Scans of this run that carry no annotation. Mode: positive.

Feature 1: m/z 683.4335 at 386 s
{"msms": [[87.050, 17], [110.107, 21], [221.133, 15], [293.230, 15], [311.256, 15], [359.267, 15], [371.167, 16], [385.178, 16], [481.256, 17], [600.420, 23], [605.426, 40], [606.421, 33], [680.405, 19], [683.439, 100]]}

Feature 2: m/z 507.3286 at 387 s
{"msms": [[127.048, 7], [135.123, 6], [166.088, 6], [199.075, 7], [213.168, 6], [282.068, 6], [333.178, 6], [407.280, 6], [421.219, 20], [429.316, 7], [486.118, 6], [497.721, 6], [505.304, 7], [507.330, 100]]}

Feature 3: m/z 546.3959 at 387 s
{"msms": [[105.071, 23], [133.085, 74], [175.119, 22], [245.144, 22], [281.242, 22], [282.255, 23], [291.229, 26], [292.246, 22], [306.238, 26], [348.764, 23], [388.258, 23], [529.371, 56], [530.372, 47], [546.399, 100]]}

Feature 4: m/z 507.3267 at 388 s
{"msms": [[127.153, 6], [133.083, 8], [139.075, 6], [143.108, 6], [257.173, 7], [279.205, 7], [285.052, 6], [327.204, 6], [426.338, 6], [429.315, 8], [505.277, 9], [505.319, 10], [505.327, 6], [507.330, 100]]}

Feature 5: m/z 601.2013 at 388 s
{"msms": [[83.052, 12], [116.104, 13], [117.098, 14], [137.135, 13], [233.080, 18], [381.085, 28], [428.203, 15], [448.794, 15], [451.312, 13], [461.334, 16], [479.167, 16], [554.261, 14], [556.345, 14], [601.204, 100]]}

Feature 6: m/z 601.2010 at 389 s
{"msms": [[107.083, 15], [133.086, 15], [160.048, 14], [173.152, 15], [174.149, 14], [177.112, 17], [301.218, 16], [307.143, 14], [381.101, 32], [415.251, 20], [415.259, 17], [450.224, 15], [598.484, 16], [601.203, 100]]}

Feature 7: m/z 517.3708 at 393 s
{"msms": [[227.124, 100], [241.139, 60], [245.137, 64], [261.115, 60], [315.152, 62], [343.250, 67], [395.167, 75], [417.236, 62], [435.323, 64], [465.250, 62], [468.288, 64], [468.361, 56], [480.332, 56], [514.354, 56]]}

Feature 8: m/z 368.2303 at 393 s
{"msms": [[81.030, 21], [107.071, 17], [115.074, 17], [133.086, 23], [135.122, 20], [179.090, 23], [187.025, 17], [201.016, 17], [203.108, 17], [233.050, 22], [261.147, 20], [279.234, 20], [303.132, 25], [368.229, 100]]}

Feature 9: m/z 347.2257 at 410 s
{"msms": [[97.101, 8], [174.092, 22], [191.061, 9], [203.113, 17], [204.121, 10], [232.136, 14], [249.105, 13], [260.168, 9], [261.158, 16], [261.180, 9], [287.117, 8], [290.133, 7], [330.278, 10], [347.224, 100]]}

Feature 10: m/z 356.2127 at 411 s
{"msms": [[107.044, 86], [148.994, 83], [154.054, 89], [165.007, 94], [173.137, 80], [191.053, 83], [197.070, 97], [203.087, 77], [246.067, 80], [249.042, 86], [262.069, 94], [264.068, 80], [282.114, 100], [307.108, 91]]}

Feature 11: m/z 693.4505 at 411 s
{"msms": [[131.088, 8], [151.078, 8], [159.095, 7], [217.146, 8], [293.209, 8], [319.958, 8], [341.210, 8], [347.734, 8], [356.230, 10], [356.718, 7], [369.227, 7], [635.328, 7], [691.479, 14], [693.455, 100]]}

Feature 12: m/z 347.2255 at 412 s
{"msms": [[112.994, 14], [115.127, 15], [126.101, 16], [131.997, 13], [174.090, 33], [203.110, 47], [232.131, 14], [250.109, 13], [267.115, 14], [268.115, 14], [289.129, 15], [307.135, 15], [318.199, 14], [347.228, 100]]}

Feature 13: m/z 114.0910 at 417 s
{"msms": [[113.835, 18], [114.075, 17], [114.094, 100]]}

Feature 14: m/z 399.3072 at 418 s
{"msms": [[109.096, 20], [172.988, 12], [187.031, 16], [223.136, 12], [231.210, 16], [243.111, 21], [279.824, 16], [296.293, 19], [297.158, 16], [311.301, 16], [365.312, 13], [366.317, 13], [393.986, 12], [399.309, 100]]}

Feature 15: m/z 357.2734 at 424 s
{"msms": [[97.062, 17], [115.113, 29], [117.090, 100], [129.089, 20], [135.098, 18], [157.119, 31], [175.132, 92], [175.163, 20], [176.130, 27], [182.163, 19], [233.172, 23], [263.232, 18], [337.244, 18], [339.218, 19]]}

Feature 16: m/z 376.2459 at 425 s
{"msms": [[173.152, 18], [174.086, 13], [191.057, 10], [191.171, 11], [203.112, 31], [232.130, 30], [261.151, 13], [265.254, 11], [289.135, 11], [289.185, 11], [295.268, 10], [347.161, 10], [348.178, 17], [376.246, 100]]}

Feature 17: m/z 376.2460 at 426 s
{"msms": [[173.048, 13], [174.094, 15], [203.112, 88], [229.106, 15], [232.128, 27], [249.101, 12], [261.148, 18], [289.130, 19], [295.217, 13], [296.145, 21], [307.140, 31], [347.232, 17], [348.223, 14], [376.249, 100]]}

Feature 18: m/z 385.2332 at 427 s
{"msms": [[102.095, 30], [107.075, 34], [115.112, 62], [116.117, 32], [154.044, 28], [175.131, 27], [191.022, 28], [247.048, 100], [249.060, 28], [251.054, 35], [307.108, 40], [309.098, 45], [347.139, 42], [385.231, 41]]}

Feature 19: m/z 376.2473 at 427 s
{"msms": [[115.115, 22], [117.089, 38], [174.092, 21], [185.132, 22], [203.113, 40], [249.099, 43], [251.096, 20], [307.151, 21], [347.172, 20], [347.236, 21], [347.714, 25], [348.176, 20], [367.213, 21], [376.246, 100]]}

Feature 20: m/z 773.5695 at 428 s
{"msms": [[115.112, 52], [115.157, 28], [173.155, 94], [191.165, 50], [231.193, 56], [249.205, 71], [289.234, 66], [311.209, 28], [366.293, 31], [525.267, 31], [530.574, 32], [702.057, 28], [713.540, 100], [714.545, 33]]}

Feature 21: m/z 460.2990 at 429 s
{"msms": [[89.059, 23], [91.071, 19], [97.101, 35], [133.088, 41], [155.178, 19], [166.141, 19], [221.136, 30], [232.130, 20], [351.202, 35], [451.882, 19], [457.348, 23], [457.816, 21], [458.354, 37], [460.301, 100]]}

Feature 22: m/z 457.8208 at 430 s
{"msms": [[83.086, 51], [85.106, 49], [89.060, 100], [133.088, 87], [143.110, 54], [177.115, 78], [183.081, 49], [215.161, 54], [215.182, 51], [276.159, 52], [333.187, 68], [369.790, 59], [372.214, 51], [449.310, 98]]}

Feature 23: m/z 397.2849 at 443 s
{"msms": [[81.031, 22], [99.042, 24], [101.094, 23], [107.069, 18], [115.113, 67], [116.114, 18], [117.092, 81], [173.154, 100], [175.134, 88], [175.157, 16], [231.197, 25], [233.173, 82], [289.240, 20], [371.234, 38]]}

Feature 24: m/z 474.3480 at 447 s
{"msms": [[81.033, 14], [99.081, 53], [100.084, 10], [101.096, 19], [115.074, 16], [116.081, 10], [117.092, 99], [157.123, 100], [158.127, 11], [175.133, 65], [215.164, 33], [233.174, 39], [273.207, 15], [291.217, 19]]}

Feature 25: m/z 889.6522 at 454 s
{"msms": [[115.111, 32], [117.094, 22], [159.136, 14], [173.156, 100], [174.159, 26], [175.132, 11], [191.166, 16], [231.196, 57], [249.206, 35], [250.208, 15], [365.289, 12], [829.625, 59], [830.629, 42], [831.630, 12]]}

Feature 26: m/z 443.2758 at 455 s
{"msms": [[115.114, 42], [117.092, 22], [133.088, 27], [161.011, 29], [173.154, 38], [193.017, 31], [211.026, 31], [247.048, 23], [249.064, 29], [305.094, 33], [307.095, 41], [347.141, 48], [365.148, 33], [443.274, 100]]}

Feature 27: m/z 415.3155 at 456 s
{"msms": [[99.082, 8], [115.077, 13], [115.112, 44], [117.092, 100], [118.094, 5], [135.102, 8], [173.154, 19], [175.133, 66], [176.137, 11], [233.175, 35], [234.178, 7], [291.218, 15], [309.227, 6], [349.259, 6]]}

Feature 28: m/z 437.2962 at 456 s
{"msms": [[81.030, 3], [115.113, 8], [115.132, 4], [116.117, 3], [116.147, 3], [117.076, 3], [117.094, 3], [135.097, 3], [173.153, 21], [273.172, 3], [347.184, 3], [434.786, 5], [435.299, 3], [437.299, 100]]}

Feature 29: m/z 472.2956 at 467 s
{"msms": [[115.112, 53], [173.155, 17], [175.135, 14], [189.002, 16], [191.020, 17], [231.050, 16], [244.055, 13], [247.047, 17], [248.049, 14], [249.063, 28], [251.059, 13], [289.095, 13], [305.086, 13], [472.301, 100]]}

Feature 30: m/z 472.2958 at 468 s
{"msms": [[115.114, 19], [173.153, 18], [189.004, 16], [207.017, 12], [211.028, 16], [249.056, 14], [251.059, 20], [289.099, 15], [305.093, 20], [307.106, 20], [365.150, 13], [367.146, 20], [470.788, 19], [472.301, 100]]}

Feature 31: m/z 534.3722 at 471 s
{"msms": [[81.033, 27], [99.081, 78], [101.096, 21], [115.076, 20], [117.092, 80], [157.123, 100], [158.126, 16], [175.134, 87], [177.121, 14], [206.139, 14], [215.165, 34], [233.175, 45], [251.186, 14], [291.219, 22]]}

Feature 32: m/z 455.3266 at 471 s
{"msms": [[81.033, 24], [101.095, 11], [115.076, 32], [115.113, 100], [117.092, 58], [173.119, 13], [173.154, 56], [174.159, 17], [175.132, 28], [176.136, 11], [231.197, 16], [233.176, 23], [249.205, 9], [371.242, 15]]}

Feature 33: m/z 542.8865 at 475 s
{"msms": [[81.032, 68], [87.080, 33], [117.091, 100], [157.084, 47], [157.121, 99], [159.140, 52], [173.156, 57], [175.133, 78], [233.171, 63], [244.173, 33], [255.165, 33], [291.218, 33], [461.288, 40], [494.823, 37]]}

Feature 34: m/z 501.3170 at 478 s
{"msms": [[115.114, 22], [117.091, 20], [150.987, 20], [173.156, 24], [175.135, 28], [190.996, 26], [191.020, 29], [207.019, 20], [209.033, 23], [247.048, 38], [305.086, 26], [307.105, 29], [499.808, 23], [501.319, 100]]}

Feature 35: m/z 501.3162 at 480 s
{"msms": [[115.111, 17], [173.153, 21], [207.015, 16], [211.031, 15], [247.046, 26], [249.061, 24], [289.099, 16], [305.087, 23], [307.103, 16], [347.139, 15], [365.144, 19], [366.153, 15], [499.815, 38], [501.319, 100]]}

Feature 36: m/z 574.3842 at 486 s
{"msms": [[117.078, 22], [126.064, 22], [157.121, 35], [206.126, 20], [215.152, 20], [236.162, 20], [265.183, 25], [273.168, 29], [309.224, 20], [360.247, 25], [371.233, 24], [505.278, 22], [523.353, 22], [574.383, 100]]}

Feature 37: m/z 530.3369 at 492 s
{"msms": [[115.112, 68], [117.091, 64], [173.155, 91], [175.133, 27], [188.017, 21], [231.197, 33], [233.176, 30], [247.049, 36], [249.051, 30], [305.087, 28], [307.107, 37], [349.137, 22], [365.153, 37], [530.341, 100]]}

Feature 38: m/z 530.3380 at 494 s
{"msms": [[101.098, 18], [115.073, 24], [115.113, 47], [116.115, 22], [117.092, 100], [119.076, 17], [173.154, 69], [175.131, 39], [233.174, 48], [247.044, 19], [261.129, 24], [291.221, 29], [367.280, 16], [530.343, 23]]}

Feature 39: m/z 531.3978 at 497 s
{"msms": [[101.096, 9], [115.075, 7], [115.112, 64], [117.092, 100], [118.095, 6], [173.154, 42], [174.157, 7], [175.133, 55], [176.137, 5], [233.175, 31], [234.177, 6], [291.217, 8], [349.259, 6], [407.301, 7]]}

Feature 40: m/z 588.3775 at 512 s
{"msms": [[115.112, 47], [117.092, 41], [173.155, 61], [189.005, 21], [193.020, 27], [209.036, 24], [231.199, 34], [233.175, 67], [249.059, 21], [307.098, 49], [365.148, 23], [407.299, 21], [465.329, 22], [588.379, 100]]}

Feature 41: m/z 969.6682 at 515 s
{"msms": [[100.083, 16], [264.839, 17], [271.135, 19], [298.997, 17], [313.194, 25], [438.788, 28], [518.892, 20], [545.863, 23], [671.947, 21], [746.434, 17], [911.716, 25], [959.987, 17], [965.691, 19], [967.682, 100]]}

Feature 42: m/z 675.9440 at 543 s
{"msms": [[101.097, 37], [115.111, 90], [117.091, 69], [163.005, 23], [173.155, 100], [174.159, 29], [175.132, 40], [176.136, 28], [191.027, 25], [231.198, 33], [247.050, 43], [367.272, 28], [653.354, 25], [675.939, 48]]}

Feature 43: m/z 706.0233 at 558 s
{"msms": [[101.096, 16], [115.075, 29], [115.113, 85], [117.091, 95], [135.103, 14], [173.154, 100], [174.156, 17], [175.133, 62], [176.136, 10], [231.196, 26], [233.175, 49], [291.216, 15], [349.258, 9], [465.342, 11]]}

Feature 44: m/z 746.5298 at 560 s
{"msms": [[87.058, 23], [115.111, 99], [117.090, 57], [119.104, 28], [159.140, 41], [173.154, 100], [174.159, 26], [231.193, 32], [233.150, 41], [233.172, 30], [251.191, 23], [273.165, 27], [359.761, 25], [734.001, 23]]}

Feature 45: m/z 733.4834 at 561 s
{"msms": [[115.112, 42], [163.025, 30], [173.150, 40], [175.133, 31], [189.005, 30], [191.017, 37], [192.024, 32], [231.052, 34], [233.055, 30], [233.143, 34], [305.100, 30], [729.514, 59], [730.033, 50], [733.485, 100]]}

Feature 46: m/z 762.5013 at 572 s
{"msms": [[87.046, 25], [101.098, 29], [115.114, 47], [117.091, 41], [173.154, 52], [175.087, 24], [209.033, 28], [231.197, 48], [233.168, 27], [405.316, 25], [758.537, 100], [759.034, 79], [759.879, 28], [762.498, 38]]}

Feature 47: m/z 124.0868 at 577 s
{"msms": [[123.094, 30], [124.042, 25], [124.087, 100]]}

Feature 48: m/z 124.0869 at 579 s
{"msms": [[123.050, 9], [123.092, 25], [124.086, 100], [124.104, 17]]}

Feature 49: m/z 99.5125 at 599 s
{"msms": [[76.932, 35], [86.944, 46], [87.006, 42], [88.022, 91], [88.999, 46], [97.011, 100], [97.031, 59], [98.008, 85]]}

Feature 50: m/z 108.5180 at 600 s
{"msms": [[87.007, 100], [88.002, 98], [89.931, 47], [90.946, 58], [92.946, 60], [98.015, 96], [100.958, 71], [102.957, 84], [106.014, 51]]}

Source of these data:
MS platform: maXis
Preparation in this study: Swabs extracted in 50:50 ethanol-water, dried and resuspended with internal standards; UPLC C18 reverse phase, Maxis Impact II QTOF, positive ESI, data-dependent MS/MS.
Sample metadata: run type: pooled QC; method: reverse phase C18, positive ESI, Maxis Impact II
Data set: Lululemon clothes study
